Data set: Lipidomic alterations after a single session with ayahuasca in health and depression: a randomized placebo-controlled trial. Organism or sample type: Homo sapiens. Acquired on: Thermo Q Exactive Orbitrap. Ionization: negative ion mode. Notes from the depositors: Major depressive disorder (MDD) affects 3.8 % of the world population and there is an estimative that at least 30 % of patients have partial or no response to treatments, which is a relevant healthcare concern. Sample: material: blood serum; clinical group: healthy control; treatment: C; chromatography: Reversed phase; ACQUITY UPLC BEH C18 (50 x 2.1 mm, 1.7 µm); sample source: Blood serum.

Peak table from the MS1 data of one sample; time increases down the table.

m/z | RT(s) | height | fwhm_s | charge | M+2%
127.0400 | 519 | 1.2e5 | 14 | - | -
217.0135 | 520 | 3.1e5 | 9 | - | -
492.2468 | 520 | 2.7e5 | 79 | - | -
366.2701 | 520 | 1.6e5 | 4 | - | -
112.0016 | 520 | 1.3e5 | 12 | - | -
126.9872 | 520 | 1.0e5 | 10 | - | -
187.0976 | 521 | 2.2e5 | 89 | - | -
407.2937 | 521 | 2.0e5 | 7 | - | -
200.9451 | 521 | 1.4e5 | 13 | - | -
248.0801 | 521 | 1.4e5 | 4 | - | -
116.4532 | 521 | 1.4e5 | 73 | - | -
159.1025 | 521 | 1.4e5 | 23 | - | -
227.1289 | 521 | 1.3e5 | 12 | - | -
156.0051 | 521 | 1.2e5 | 4 | - | -
375.2935 | 522 | 4.7e5 | 34 | - | -
621.2621 | 522 | 2.3e5 | 31 | - | -
541.3468 | 522 | 1.3e5 | 7 | - | -
465.0490 | 522 | 3.3e5 | 19 | - | -
484.2646 | 522 | 2.9e5 | 34 | - | -
209.0044 | 522 | 1.4e5 | 23 | - | -
665.3176 | 522 | 1.3e5 | 10 | - | -
361.1866 | 522 | 1.2e5 | 10 | - | -
845.6107 | 523 | 2.3e5 | 8 | - | -
139.0070 | 523 | 2.1e5 | 37 | - | -
336.9644 | 523 | 2.0e5 | 34 | - | -
270.2524 | 523 | 1.7e5 | 30 | - | -
354.0144 | 523 | 1.1e5 | 6 | - | -
371.2080 | 523 | 1.1e5 | 5 | - | -
280.2360 | 523 | 1.1e5 | 5 | - | -
531.2850 | 524 | 4.8e5 | 62 | - | -
374.3012 | 524 | 2.3e5 | 5 | - | -
187.1339 | 524 | 1.7e5 | 4 | - | -
619.3251 | 524 | 1.6e5 | 7 | - | -
336.9101 | 524 | 1.5e5 | 13 | - | -
168.0197 | 524 | 1.4e5 | 13 | - | -
840.5755 | 524 | 1.4e5 | 7 | - | -
178.1239 | 524 | 1.2e5 | 6 | - | -
294.1792 | 524 | 1.2e5 | 9 | - | -
522.2385 | 524 | 1.9e5 | 36 | - | -
271.1189 | 524 | 1.6e5 | 39 | - | -
173.0818 | 524 | 1.4e5 | 14 | - | -
217.0137 | 525 | 3.3e5 | 6 | - | -
297.2800 | 525 | 3.3e5 | 17 | - | -
542.3004 | 525 | 3.2e5 | 25 | - | -
543.3211 | 525 | 2.5e5 | 7 | - | -
364.9857 | 525 | 2.2e5 | 22 | - | -
479.3060 | 525 | 2.2e5 | 19 | - | -
637.3061 | 525 | 2.1e5 | 17 | - | -
183.0330 | 525 | 2.1e5 | 25 | - | -
466.5770 | 525 | 1.9e5 | 52 | - | -
199.1340 | 525 | 1.9e5 | 40 | - | -
378.0592 | 525 | 1.7e5 | 20 | - | -
379.0546 | 525 | 1.7e5 | 7 | - | -
465.3712 | 525 | 1.6e5 | 6 | - | -
301.0779 | 525 | 1.5e5 | 7 | - | -
495.4422 | 525 | 1.4e5 | 14 | - | -
301.1658 | 525 | 1.1e5 | 4 | - | -
509.3528 | 526 | 4.8e5 | 13 | 1 | -
445.2578 | 526 | 4.4e5 | 51 | - | -
137.0275 | 526 | 4.1e5 | 13 | - | -
180.0666 | 526 | 2.2e5 | 40 | - | -
330.8927 | 526 | 1.9e5 | 20 | - | -
431.2280 | 526 | 1.6e5 | 26 | - | -
747.3312 | 526 | 1.5e5 | 5 | - | -
241.1808 | 526 | 1.5e5 | 20 | - | -
256.9460 | 526 | 1.4e5 | 12 | - | -
183.0048 | 526 | 1.3e5 | 5 | - | -
571.3152 | 526 | 1.3e5 | 7 | - | -
347.1714 | 526 | 1.3e5 | 7 | - | -
217.1079 | 526 | 1.1e5 | 8 | - | -
793.5681 | 527 | 3.0e5 | 46 | - | -
532.2869 | 527 | 2.8e5 | 8 | - | -
146.0247 | 527 | 2.1e5 | 9 | - | -
203.0295 | 527 | 2.0e5 | 20 | - | -
633.4944 | 527 | 1.9e5 | 7 | - | -
397.3317 | 527 | 1.7e5 | 9 | - | -
194.9885 | 527 | 1.5e5 | 9 | - | -
495.3179 | 527 | 1.3e5 | 11 | - | -
226.1450 | 527 | 1.3e5 | 11 | - | -
580.3391 | 527 | 4.1e5 | 5 | - | -
485.2135 | 527 | 1.9e5 | 15 | - | -
625.2870 | 527 | 1.9e5 | 38 | - | -
299.1500 | 527 | 1.8e5 | 32 | - | -
366.2705 | 527 | 1.5e5 | 8 | - | -
274.9621 | 528 | 2.4e5 | 7 | - | -
466.0379 | 528 | 1.7e5 | 22 | - | -
176.9811 | 528 | 1.5e5 | 5 | - | -
203.9826 | 528 | 1.4e5 | 11 | - | -
131.0713 | 528 | 1.2e5 | 7 | - | -
285.2708 | 529 | 2.0e5 | 30 | - | -
445.2432 | 529 | 1.6e5 | 7 | - | -
174.9924 | 529 | 1.5e5 | 15 | - | -
201.0771 | 529 | 1.4e5 | 4 | - | -
434.9328 | 530 | 2.9e5 | 14 | - | -
525.3094 | 530 | 2.4e5 | 67 | - | -
717.4617 | 530 | 2.2e5 | 14 | - | -
327.1805 | 530 | 2.1e5 | 33 | - | -
264.9462 | 530 | 1.5e5 | 26 | - | -
257.2395 | 530 | 1.5e5 | 5 | - | -
625.2343 | 530 | 1.1e5 | 7 | - | -
495.3447 | 530 | 3.3e5 | 9 | - | -
693.3015 | 530 | 3.2e5 | 19 | - | -
681.3019 | 530 | 2.3e5 | 11 | - | -
418.9136 | 530 | 2.2e5 | 14 | - | -
698.3297 | 530 | 2.1e5 | 22 | - | -
827.6001 | 530 | 1.7e5 | 11 | - | -
259.1553 | 530 | 1.7e5 | 19 | - | -
239.1289 | 530 | 1.6e5 | 13 | - | -
695.2463 | 530 | 1.4e5 | 12 | - | -
327.1453 | 530 | 1.3e5 | 6 | - | -
466.3374 | 531 | 4.1e5 | 23 | - | -
417.3409 | 531 | 4.1e5 | 20 | - | -
515.2813 | 531 | 3.3e5 | 43 | - | -
367.3583 | 531 | 3.1e5 | 25 | - | -
116.3283 | 531 | 2.7e5 | 60 | - | -
839.5741 | 531 | 2.6e5 | 10 | - | -
840.5758 | 531 | 2.6e5 | 17 | - | -
237.9928 | 531 | 2.3e5 | 19 | - | -
473.2824 | 531 | 2.2e5 | 5 | - | -
377.0036 | 531 | 2.1e5 | 36 | - | -
116.5793 | 531 | 1.9e5 | 66 | - | -
411.3487 | 531 | 1.7e5 | 5 | - | -
375.2030 | 531 | 1.7e5 | 25 | - | -
433.3170 | 531 | 1.6e5 | 10 | - | -
215.1288 | 531 | 1.5e5 | 7 | - | -
203.0292 | 531 | 1.4e5 | 4 | - | -
243.1602 | 531 | 1.3e5 | 12 | - | -
379.2521 | 532 | 2.2e5 | 36 | - | -
298.1566 | 532 | 2.1e5 | 15 | - | -
116.0799 | 532 | 1.2e5 | 10 | - | -
213.0155 | 532 | 1.1e5 | 7 | - | -
548.3144 | 532 | 3.2e5 | 27 | - | -
157.0505 | 532 | 1.4e5 | 20 | - | -
217.0898 | 532 | 1.2e5 | 8 | - | -
519.3493 | 533 | 2.7e5 | 27 | - | -
446.2607 | 533 | 2.2e5 | 22 | - | -
257.1031 | 533 | 1.9e5 | 9 | - | -
408.2867 | 533 | 1.5e5 | 7 | - | -
301.0109 | 533 | 1.4e5 | 3 | - | -
300.2627 | 533 | 1.4e5 | 10 | - | -
202.9970 | 533 | 1.2e5 | 8 | - | -
217.0135 | 534 | 3.5e5 | 10 | - | -
691.5605 | 534 | 2.9e5 | 41 | - | -
778.5871 | 534 | 2.5e5 | 18 | - | -
357.1921 | 534 | 2.4e5 | 26 | - | -
387.2034 | 534 | 2.0e5 | 30 | - | -
302.9990 | 534 | 1.8e5 | 32 | - | -
287.0446 | 534 | 1.8e5 | 21 | - | -
341.1957 | 534 | 1.7e5 | 8 | - | -
216.9195 | 534 | 1.5e5 | 3 | - | -
387.2748 | 534 | 1.4e5 | 6 | - | -
466.5825 | 534 | 1.4e5 | 6 | - | -
741.2965 | 534 | 1.4e5 | 12 | - | -
325.3113 | 535 | 4.4e5 | 25 | - | -
454.2919 | 535 | 3.7e5 | 31 | - | -
616.2720 | 535 | 2.8e5 | 49 | - | -
156.9442 | 535 | 2.2e5 | 9 | - | -
415.2330 | 535 | 2.0e5 | 22 | - | -
843.5941 | 535 | 1.4e5 | 5 | - | -
148.9702 | 535 | 1.3e5 | 6 | - | -
113.0608 | 535 | 1.3e5 | 10 | - | -
375.1664 | 535 | 1.2e5 | 8 | - | -
826.5967 | 535 | 2.6e5 | 23 | - | -
221.0666 | 535 | 2.2e5 | 85 | - | -
687.3092 | 535 | 2.0e5 | 4 | - | -
508.4806 | 535 | 1.9e5 | 10 | - | -
360.0169 | 535 | 1.7e5 | 9 | - | -
227.1289 | 535 | 1.4e5 | 7 | - | -
142.0120 | 535 | 1.3e5 | 4 | - | -
495.3370 | 536 | 3.7e5 | 51 | - | -
141.0112 | 536 | 3.0e5 | 10 | - | -
370.8691 | 536 | 2.2e5 | 12 | - | -
116.2039 | 536 | 1.8e5 | 51 | - | -
557.3006 | 537 | 4.6e5 | 27 | - | -
671.2963 | 537 | 3.5e5 | 6 | - | -
313.1651 | 537 | 2.5e5 | 10 | - | -
466.0428 | 537 | 2.4e5 | 11 | - | -
621.2622 | 537 | 2.2e5 | 25 | - | -
803.2629 | 537 | 1.7e5 | 7 | - | -
509.3155 | 537 | 1.6e5 | 22 | - | -
257.1398 | 537 | 1.5e5 | 18 | - | -
853.5335 | 537 | 1.5e5 | 9 | - | -
794.5700 | 537 | 1.4e5 | 5 | - | -
320.9973 | 537 | 1.4e5 | 6 | - | -
256.9461 | 537 | 1.1e5 | 7 | - | -
603.3063 | 537 | 1.9e5 | 51 | - | -
267.2330 | 537 | 1.4e5 | 6 | - | -
676.2923 | 538 | 3.1e5 | 27 | - | -
532.2872 | 538 | 1.7e5 | 6 | - | -
390.9146 | 538 | 1.6e5 | 11 | - | -
333.1555 | 538 | 1.1e5 | 8 | - | -
887.5654 | 539 | 3.4e5 | 7 | - | -
541.3470 | 539 | 1.9e5 | 12 | - | -
283.1917 | 539 | 1.5e5 | 5 | - | -
433.3173 | 539 | 1.3e5 | 4 | - | -
465.5670 | 540 | 3.5e5 | 11 | - | -
217.0136 | 540 | 3.4e5 | 13 | - | -
300.0811 | 540 | 2.1e5 | 63 | - | -
144.1111 | 540 | 1.8e5 | 53 | - | -
389.1823 | 540 | 1.8e5 | 11 | - | -
176.9810 | 540 | 1.5e5 | 13 | - | -
125.0971 | 540 | 1.3e5 | 5 | - | -
199.0456 | 540 | 2.5e5 | 40 | - | -
394.9813 | 540 | 2.0e5 | 6 | - | -
287.0450 | 540 | 1.9e5 | 7 | - | -
194.9887 | 541 | 1.9e5 | 4 | - | -
122.0329 | 541 | 1.7e5 | 14 | - | -
126.9050 | 541 | 1.4e5 | 4 | - | -
249.1499 | 541 | 1.3e5 | 5 | - | -
154.0146 | 541 | 1.2e5 | 7 | - | -
127.0400 | 541 | 1.2e5 | 6 | - | -
346.1774 | 542 | 3.2e5 | 4 | - | -
487.2898 | 542 | 2.7e5 | 58 | - | -
345.1921 | 542 | 1.5e5 | 6 | - | -
562.2881 | 542 | 1.2e5 | 6 | - | -
779.5917 | 542 | 1.9e5 | 6 | - | -
235.9536 | 542 | 1.9e5 | 30 | - | -
431.2277 | 542 | 1.8e5 | 7 | - | -
168.0197 | 542 | 1.8e5 | 12 | - | -
353.3426 | 542 | 1.7e5 | 7 | - | -
224.9929 | 542 | 1.6e5 | 19 | - | -
255.1240 | 542 | 1.5e5 | 10 | - | -
243.1601 | 542 | 1.5e5 | 7 | - | -
441.0183 | 542 | 1.5e5 | 8 | - | -
517.2799 | 542 | 1.4e5 | 12 | - | -
583.3833 | 542 | 1.4e5 | 6 | - | -
219.9992 | 542 | 1.4e5 | 10 | - | -
202.0294 | 543 | 3.1e5 | 8 | - | -
563.2751 | 543 | 3.1e5 | 25 | - | -
694.2479 | 543 | 3.0e5 | 24 | - | -
551.3430 | 543 | 2.4e5 | 8 | - | -
637.3054 | 543 | 2.4e5 | 25 | - | -
766.2882 | 543 | 2.3e5 | 17 | - | -
605.2514 | 543 | 2.1e5 | 7 | - | -
298.1567 | 543 | 1.8e5 | 7 | - | -
336.9102 | 543 | 1.7e5 | 4 | - | -
196.9944 | 543 | 1.5e5 | 4 | - | -
466.4336 | 543 | 1.2e5 | 6 | - | -
285.2075 | 543 | 1.2e5 | 17 | - | -
403.2334 | 543 | 1.1e5 | 5 | - | -
248.0800 | 543 | 1.1e5 | 5 | - | -
697.3272 | 544 | 4.4e5 | 51 | 1 | -
304.9643 | 544 | 3.7e5 | 8 | - | -
693.2476 | 544 | 3.6e5 | 31 | - | -
273.1345 | 544 | 2.1e5 | 3 | - | -
545.2286 | 544 | 1.9e5 | 8 | - | -
162.0197 | 544 | 1.9e5 | 14 | - | -
259.1189 | 544 | 1.9e5 | 14 | - | -
577.5211 | 544 | 1.8e5 | 7 | - | -
677.2914 | 544 | 1.4e5 | 9 | - | -
699.4705 | 544 | 1.4e5 | 6 | - | -
354.0143 | 544 | 1.2e5 | 8 | - | -
141.0245 | 544 | 1.2e5 | 4 | - | -
480.3252 | 545 | 4.1e5 | 65 | - | -
141.0112 | 545 | 3.2e5 | 12 | - | -
621.2086 | 545 | 1.7e5 | 10 | - | -
473.2814 | 545 | 1.5e5 | 10 | - | -
378.0591 | 545 | 1.4e5 | 17 | - | -
393.1714 | 545 | 1.3e5 | 10 | - | -
203.9828 | 545 | 1.1e5 | 4 | - | -
460.3307 | 545 | 2.6e5 | 14 | - | -
665.3174 | 545 | 1.7e5 | 11 | - | -
495.3178 | 546 | 1.4e5 | 9 | - | -
659.5503 | 546 | 1.1e5 | 5 | - | -
419.2297 | 546 | 1.0e5 | 4 | - | -
582.3770 | 547 | 4.8e5 | 9 | - | -
301.1657 | 547 | 1.9e5 | 22 | - | -
113.0608 | 547 | 1.8e5 | 6 | - | -
602.3102 | 547 | 4.1e5 | 47 | - | -
844.6063 | 547 | 2.4e5 | 10 | - | -
257.1396 | 547 | 2.1e5 | 12 | - | -
209.0045 | 547 | 2.0e5 | 7 | - | -
686.5686 | 547 | 1.8e5 | 6 | - | -
271.2282 | 547 | 1.7e5 | 9 | - | -
411.3485 | 547 | 1.6e5 | 8 | - | -
378.9847 | 547 | 1.3e5 | 13 | - | -
465.5819 | 548 | 3.2e5 | 5 | - | -
156.9985 | 548 | 2.0e5 | 65 | - | -
731.4780 | 548 | 1.8e5 | 13 | - | -
291.0077 | 548 | 1.6e5 | 14 | - | -
217.0169 | 548 | 1.6e5 | 4 | - | -
215.1289 | 548 | 1.5e5 | 12 | - | -
197.3093 | 548 | 1.1e5 | 17 | - | -
465.5679 | 549 | 3.4e5 | 4 | - | -
508.4806 | 549 | 1.7e5 | 8 | - | -
217.1082 | 549 | 1.6e5 | 6 | - | -
839.5751 | 549 | 1.6e5 | 11 | - | -
516.9347 | 549 | 1.2e5 | 6 | - | -
579.5354 | 550 | 2.0e5 | 19 | - | -
216.9890 | 550 | 1.8e5 | 7 | - | -
200.1738 | 550 | 1.5e5 | 9 | - | -
209.9690 | 550 | 1.4e5 | 22 | - | -
433.3173 | 550 | 1.2e5 | 7 | - | -
375.2029 | 550 | 1.2e5 | 4 | - | -
471.2913 | 550 | 2.1e5 | 20 | - | -
216.9171 | 550 | 1.6e5 | 70 | - | -
174.9924 | 550 | 1.6e5 | 15 | - | -
169.0170 | 550 | 1.6e5 | 13 | - | -
387.2029 | 550 | 1.5e5 | 55 | - | -
270.2523 | 550 | 1.3e5 | 7 | - | -
192.1394 | 551 | 1.9e5 | 35 | - | -
365.3429 | 551 | 1.7e5 | 4 | - | -
140.9730 | 551 | 1.6e5 | 14 | - | -
429.2119 | 551 | 1.3e5 | 7 | - | -
145.0870 | 551 | 1.0e5 | 5 | - | -
339.3267 | 552 | 3.9e5 | 32 | - | -
141.0112 | 552 | 2.8e5 | 22 | - | -
387.3297 | 552 | 2.1e5 | 43 | - | -
845.6106 | 552 | 1.2e5 | 4 | - | -
586.3339 | 553 | 2.2e5 | 25 | - | -
597.2182 | 553 | 2.0e5 | 17 | - | -
532.2874 | 553 | 1.5e5 | 4 | - | -
695.2466 | 553 | 1.2e5 | 4 | - | -
566.3805 | 553 | 2.0e5 | 14 | - | -
217.0876 | 553 | 1.8e5 | 76 | - | -
225.1132 | 553 | 1.7e5 | 22 | - | -
457.9984 | 553 | 1.5e5 | 9 | - | -
694.3032 | 553 | 1.4e5 | 7 | - | -
343.1760 | 553 | 1.2e5 | 5 | - | -
229.1080 | 553 | 1.1e5 | 9 | - | -
541.3473 | 554 | 2.2e5 | 20 | - | -
463.3280 | 554 | 2.0e5 | 57 | - | -
558.3032 | 554 | 2.0e5 | 30 | - | -
168.0302 | 554 | 1.9e5 | 35 | - | -
311.9017 | 554 | 1.4e5 | 5 | - | -
255.1239 | 554 | 1.3e5 | 9 | - | -
259.1555 | 554 | 1.2e5 | 9 | - | -
157.0505 | 554 | 1.1e5 | 5 | - | -
300.2628 | 555 | 1.8e5 | 22 | - | -
588.3067 | 555 | 1.6e5 | 20 | - | -
259.1188 | 555 | 1.4e5 | 44 | - | -
156.0049 | 555 | 1.2e5 | 8 | - | -
741.3343 | 555 | 1.1e5 | 12 | - | -
141.0921 | 555 | 9.7e4 | 4 | - | -
816.5759 | 555 | 3.6e5 | 9 | - | -
639.5685 | 555 | 3.4e5 | 11 | - | -
377.0037 | 555 | 1.9e5 | 30 | - | -
562.2888 | 555 | 1.9e5 | 48 | - | -
418.3255 | 555 | 1.7e5 | 5 | - | -
301.0108 | 555 | 1.6e5 | 4 | - | -
496.3415 | 555 | 1.5e5 | 12 | - | -
635.5616 | 555 | 1.5e5 | 4 | - | -
863.5658 | 555 | 1.4e5 | 5 | - | -
122.0329 | 555 | 1.4e5 | 6 | - | -
113.0608 | 555 | 1.4e5 | 12 | - | -
642.5428 | 555 | 1.3e5 | 10 | - | -
209.0044 | 555 | 1.2e5 | 7 | - | -
341.1961 | 555 | 1.2e5 | 4 | - | -
359.2082 | 555 | 1.2e5 | 7 | - | -
411.3484 | 555 | 1.1e5 | 8 | - | -
224.9929 | 556 | 1.6e5 | 17 | - | -
314.9155 | 556 | 1.5e5 | 19 | - | -
245.9970 | 556 | 1.3e5 | 9 | - | -
535.3860 | 556 | 1.0e5 | 6 | - | -
690.3651 | 556 | 1.0e5 | 8 | - | -
465.0473 | 557 | 2.5e5 | 4 | - | -
257.1396 | 557 | 1.6e5 | 4 | - | -
276.9314 | 557 | 8.8e4 | 7 | - | -
253.2174 | 558 | 2.4e5 | 30 | - | -
217.0898 | 558 | 1.9e5 | 30 | - | -
336.9100 | 558 | 1.8e5 | 9 | - | -
677.2911 | 558 | 1.4e5 | 18 | - | -
215.1653 | 558 | 1.0e5 | 6 | - | -
465.2632 | 558 | 2.8e5 | 19 | - | -
779.5908 | 558 | 1.5e5 | 12 | - | -
407.1867 | 558 | 1.4e5 | 20 | - | -
777.6160 | 558 | 1.3e5 | 4 | - | -
331.1766 | 558 | 1.3e5 | 8 | - | -
359.0845 | 558 | 1.2e5 | 7 | - | -
173.0454 | 558 | 1.2e5 | 6 | - | -
159.1026 | 558 | 1.1e5 | 4 | - | -
117.0558 | 558 | 1.1e5 | 7 | - | -
497.3158 | 559 | 2.9e5 | 27 | - | -
681.3022 | 559 | 1.9e5 | 9 | - | -
640.5715 | 559 | 1.9e5 | 10 | - | -
287.0448 | 559 | 1.4e5 | 7 | - | -
486.3106 | 559 | 1.3e5 | 9 | - | -
243.1602 | 559 | 1.2e5 | 8 | - | -
141.0243 | 559 | 1.2e5 | 14 | - | -
239.1289 | 560 | 1.8e5 | 43 | - | -
363.0427 | 560 | 1.5e5 | 25 | - | -
429.2124 | 560 | 1.4e5 | 4 | - | -
361.1868 | 560 | 1.2e5 | 17 | - | -
563.2829 | 560 | 1.7e5 | 9 | - | -
387.3301 | 560 | 1.7e5 | 41 | - | -
743.2950 | 560 | 1.4e5 | 5 | - | -
213.0155 | 560 | 1.1e5 | 6 | - | -
369.3013 | 561 | 1.9e5 | 27 | - | -
186.1136 | 561 | 1.3e5 | 12 | - | -
642.2640 | 561 | 1.2e5 | 8 | - | -
457.2451 | 561 | 1.1e5 | 7 | - | -
868.6078 | 562 | 1.8e5 | 20 | - | -
217.0174 | 562 | 1.6e5 | 9 | - | -
163.0401 | 562 | 1.2e5 | 7 | - | -
287.9119 | 562 | 1.2e5 | 9 | - | -
418.9134 | 562 | 1.1e5 | 5 | - | -
271.1915 | 562 | 8.3e4 | 5 | - | -
509.3162 | 563 | 1.2e5 | 9 | - | -
343.1762 | 563 | 1.4e5 | 16 | - | -
194.9887 | 563 | 1.3e5 | 8 | - | -
